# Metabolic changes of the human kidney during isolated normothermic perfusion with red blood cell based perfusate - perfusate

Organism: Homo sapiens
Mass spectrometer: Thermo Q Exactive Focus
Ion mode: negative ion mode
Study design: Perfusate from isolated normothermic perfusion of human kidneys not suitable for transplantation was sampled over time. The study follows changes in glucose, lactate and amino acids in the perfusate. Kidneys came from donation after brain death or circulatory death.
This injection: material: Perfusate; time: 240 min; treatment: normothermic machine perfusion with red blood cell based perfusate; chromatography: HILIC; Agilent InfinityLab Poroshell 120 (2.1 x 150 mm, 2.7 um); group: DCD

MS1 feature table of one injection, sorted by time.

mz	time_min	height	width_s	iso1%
140.986	11.54	5.3e4	22	-
189.004	11.54	4.2e4	13	-
244.961	11.54	2.8e4	29	-
163.025	11.55	2.6e5	22	-
176.064	11.55	5.9e4	15	-
306.083	11.55	3.7e4	10	-
195.905	11.56	1.7e5	10	-
100.985	11.56	6.9e4	21	-
246.950	11.56	5.0e4	7	-
159.030	11.56	4.6e4	22	-
175.024	11.56	2.1e5	6	10
196.902	11.56	5.9e4	12	-
455.081	11.56	5.4e4	8	-
368.040	11.56	3.9e4	6	-
252.924	11.56	3.8e4	6	-
233.030	11.56	3.4e4	8	-
178.972	11.57	1.4e5	8	-
162.041	11.57	9.1e4	8	-
371.085	11.57	7.0e4	7	-
272.883	11.57	3.7e4	7	-
232.046	11.57	3.3e4	10	-
147.946	11.57	3.0e4	13	-
192.911	11.57	5.9e4	10	-
204.015	11.57	5.1e4	4	-
284.919	11.57	4.9e4	9	-
159.965	11.57	4.7e4	7	-
386.049	11.57	4.3e4	7	-
159.077	11.57	3.9e4	4	-
203.019	11.57	3.6e4	4	-
157.014	11.57	3.5e4	9	-
246.062	11.57	2.8e4	4	-
389.060	11.58	2.7e5	6	9
194.946	11.58	2.2e5	6	-
274.872	11.58	8.6e4	3	-
181.900	11.58	7.3e4	4	-
254.913	11.58	6.7e4	5	-
176.936	11.58	6.7e4	6	-
238.918	11.58	4.9e4	3	-
232.998	11.58	3.4e4	12	-
431.016	11.58	3.2e4	5	-
370.053	11.58	3.1e4	3	-
170.970	11.58	3.1e4	4	-
178.951	11.59	6.8e4	4	-
258.877	11.59	6.4e4	3	-
288.949	11.59	4.7e4	2	-
210.910	11.59	3.7e4	11	-
178.905	11.59	3.6e4	3	-
184.985	11.59	3.1e4	4	-
162.957	11.59	2.8e4	3	-
197.895	11.59	6.6e4	4	-
203.916	11.59	4.9e4	4	-
112.937	11.59	2.8e4	11	-
389.050	11.60	1.5e5	2	-
234.933	11.60	1.4e5	3	-
314.889	11.60	1.1e5	2	-
158.962	11.60	4.4e4	4	-
330.911	11.60	3.7e4	2	-
312.900	11.60	3.1e4	1	-
298.894	11.60	3.0e4	2	-
314.899	11.60	1.1e5	3	-
386.039	11.60	9.8e4	2	-
175.014	11.60	6.3e4	3	-
370.910	11.61	4.1e4	3	-
111.947	11.61	3.5e4	24	-
207.014	11.62	3.3e4	3	-
143.970	11.62	3.1e4	8	-
250.144	11.63	5.0e4	576	-
123.902	11.63	8.2e4	25	-
157.087	11.63	7.3e4	29	-
154.965	11.63	3.6e4	21	-
202.948	11.64	7.5e4	3	-
484.024	11.64	4.8e4	4	-
260.077	11.65	5.9e4	6	-
201.025	11.65	1.7e5	6	-
294.915	11.65	9.8e4	4	-
465.041	11.65	6.6e4	2	-
351.091	11.66	1.2e5	2	-
111.000	11.66	6.5e4	166	-
118.998	11.66	6.5e4	5	-
119.000	11.67	4.9e4	6	-
446.872	11.67	5.7e4	3	-
176.655	11.68	1.7e5	3	-
133.014	11.69	2.5e5	21	-
195.935	11.69	2.4e5	4	-
276.879	11.69	1.0e5	3	-
348.864	11.69	9.6e4	3	-
504.993	11.69	1.4e5	5	-
348.105	11.70	1.1e5	2	-
350.049	11.70	1.1e5	4	-
270.908	11.70	1.6e5	6	-
802.798	11.71	1.3e5	2	-
935.891	11.72	1.6e5	2	-
732.390	11.72	1.2e5	7	-
724.827	11.72	2.4e5	11	-
388.867	11.72	1.8e5	4	-
731.892	11.73	2.6e5	3	-
639.006	11.73	2.4e5	16	-
149.009	11.73	1.6e5	16	-
813.964	11.73	1.4e5	14	-
466.863	11.74	2.5e5	11	-
180.900	11.74	1.8e5	2	-
624.859	11.74	1.5e5	6	-
176.655	11.74	2.6e5	6	-
234.975	11.74	2.2e5	10	-
70.419	11.74	1.4e5	12	-
564.833	11.74	1.3e5	4	-
378.952	11.74	1.2e5	4	-
348.865	11.74	1.1e5	5	-
758.763	11.74	1.1e5	3	-
995.328	11.75	2.7e5	8	-
889.794	11.75	2.1e5	11	-
128.035	11.75	1.7e5	48	-
88.040	11.75	1.4e5	21	-
974.273	11.75	1.3e5	14	-
116.071	11.75	1.1e5	9	-
714.818	11.75	2.7e5	3	-
879.308	11.75	2.7e5	6	92
202.988	11.75	1.8e5	6	-
643.324	11.75	1.5e5	7	-
350.049	11.75	1.1e5	10	-
791.828	11.76	2.5e5	8	-
802.799	11.76	1.7e5	4	-
346.176	11.76	1.3e5	4	-
118.998	11.76	1.2e5	4	-
121.039	11.76	2.0e5	681	-
120.035	11.76	1.4e5	47	-
195.935	11.77	2.4e5	3	-
76.978	11.77	1.3e5	3	-
86.974	11.78	2.3e5	6	-
205.035	11.78	2.3e5	16	-
934.724	11.78	9.3e4	4	-
93.981	11.78	1.7e5	10	-
357.910	11.79	1.9e5	15	-
584.975	11.79	1.8e5	18	-
908.350	11.79	1.6e5	2	-
154.062	11.79	1.5e5	2	-
801.815	11.79	2.2e5	9	-
819.871	11.79	2.2e5	11	-
935.892	11.79	1.4e5	3	-
403.832	11.80	2.4e5	13	-
555.342	11.80	2.4e5	3	-
713.836	11.80	2.4e5	5	-
636.822	11.80	1.6e5	5	-
412.847	11.80	1.6e5	3	-
446.026	11.80	1.4e5	3	-
975.297	11.81	2.5e5	10	-
176.656	11.81	2.4e5	5	-
625.855	11.81	2.2e5	9	-
202.987	11.81	1.3e5	3	-
354.927	11.81	1.2e5	2	-
727.792	11.81	7.9e4	2	-
548.843	11.81	2.4e5	3	-
640.003	11.81	1.8e5	14	-
570.800	11.81	1.8e5	14	-
820.370	11.81	1.7e5	3	-
186.929	11.82	2.2e5	4	-
555.843	11.82	9.9e4	4	-
819.285	11.82	9.8e4	4	-
79.966	11.82	9.8e4	2	-
366.982	11.82	1.4e5	10	-
76.979	11.83	2.7e5	9	-
534.870	11.83	1.5e5	9	-
899.288	11.83	8.6e4	2	-
585.973	11.83	7.7e4	2	-
908.350	11.83	1.9e5	4	-
967.788	11.83	1.6e5	5	-
394.872	11.83	1.3e5	6	-
177.964	11.84	2.4e5	7	-
284.267	11.84	1.6e5	36	-
111.009	11.85	1.1e5	3	-
393.877	11.85	2.7e5	17	-
626.838	11.85	2.3e5	11	-
579.796	11.85	1.3e5	5	-
268.938	11.86	1.2e5	10	-
201.412	11.86	2.7e5	5	-
272.887	11.86	2.1e5	22	-
161.044	11.86	9.4e4	2	-
196.914	11.87	2.3e5	16	-
445.034	11.87	2.2e5	13	-
412.847	11.87	1.5e5	6	-
252.944	11.87	1.4e5	6	-
276.880	11.87	1.4e5	6	-
360.957	11.87	8.3e4	2	-
568.839	11.87	1.9e5	16	-
324.937	11.87	1.1e5	6	-
354.927	11.87	9.0e4	3	-
180.900	11.88	2.1e5	13	-
176.656	11.88	1.8e5	2	-
300.928	11.88	8.6e4	3	-
350.778	11.88	7.9e4	3	-
201.026	11.89	1.4e5	24	-
156.895	11.90	2.7e5	8	-
111.009	11.90	1.4e5	6	-
348.105	11.90	1.4e5	10	-
103.040	11.90	1.2e5	35	-
123.022	11.90	9.7e4	29	-
373.905	11.90	8.5e4	3	-
195.935	11.91	2.2e5	6	-
342.938	11.91	1.5e5	6	-
313.355	11.91	1.2e5	3	-
